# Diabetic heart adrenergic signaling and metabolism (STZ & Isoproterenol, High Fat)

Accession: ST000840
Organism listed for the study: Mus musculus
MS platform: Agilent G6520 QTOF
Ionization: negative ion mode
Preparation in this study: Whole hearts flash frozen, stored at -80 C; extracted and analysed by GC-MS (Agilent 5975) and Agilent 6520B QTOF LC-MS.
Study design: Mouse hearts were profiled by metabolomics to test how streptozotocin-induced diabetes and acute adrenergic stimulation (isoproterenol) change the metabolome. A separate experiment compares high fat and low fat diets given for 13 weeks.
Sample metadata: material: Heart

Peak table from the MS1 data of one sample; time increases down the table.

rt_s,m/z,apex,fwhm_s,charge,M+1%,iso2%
2057,380.955,9.2e2,59,-,-,-
2057,132.860,8.4e2,5,-,-,-
2058,291.078,8.2e2,9,-,-,-
2058,261.042,7.2e2,8,-,-,-
2059,345.069,1.2e3,10,-,-,-
2059,265.010,9.2e2,17,-,-,-
2060,369.220,7.4e2,21,-,-,-
2061,330.906,9.3e2,7,-,-,-
2062,316.864,9.1e2,70,-,-,-
2062,310.974,7.2e2,8,-,-,-
2062,280.968,7.2e2,39,-,-,-
2063,209.054,9.3e2,33,-,-,-
2063,257.911,1.1e3,12,-,-,-
2063,120.027,7.7e2,27,-,-,-
2064,273.866,7.9e2,32,-,-,-
2064,227.185,7.8e2,12,-,-,-
2065,290.044,7.3e2,10,-,-,-
2066,407.141,1.0e3,24,-,-,-
2067,174.942,1.1e3,29,-,-,-
2068,202.041,8.9e2,67,-,-,-
2070,141.004,8.2e2,7,-,-,-
2073,261.040,8.5e2,14,-,-,-
2074,234.984,9.7e2,34,-,-,-
2075,318.864,8.6e2,15,-,-,-
2075,432.239,7.1e2,35,-,-,-
2076,339.019,9.3e2,8,-,-,-
2078,248.034,8.0e2,25,-,-,-
2079,292.873,9.5e2,13,-,-,-
2080,444.112,9.0e2,28,-,-,-
2081,332.901,7.6e2,19,-,-,-
2083,197.795,9.9e2,71,-,-,-
2087,176.886,1.3e3,24,-,-,-
2087,209.054,9.8e2,12,-,-,-
2088,329.074,8.0e2,7,-,-,-
2091,292.877,9.3e2,7,-,-,-
2091,261.044,7.1e2,5,-,-,-
2092,465.115,1.2e3,7,-,-,-
2096,466.110,7.3e2,17,-,-,-
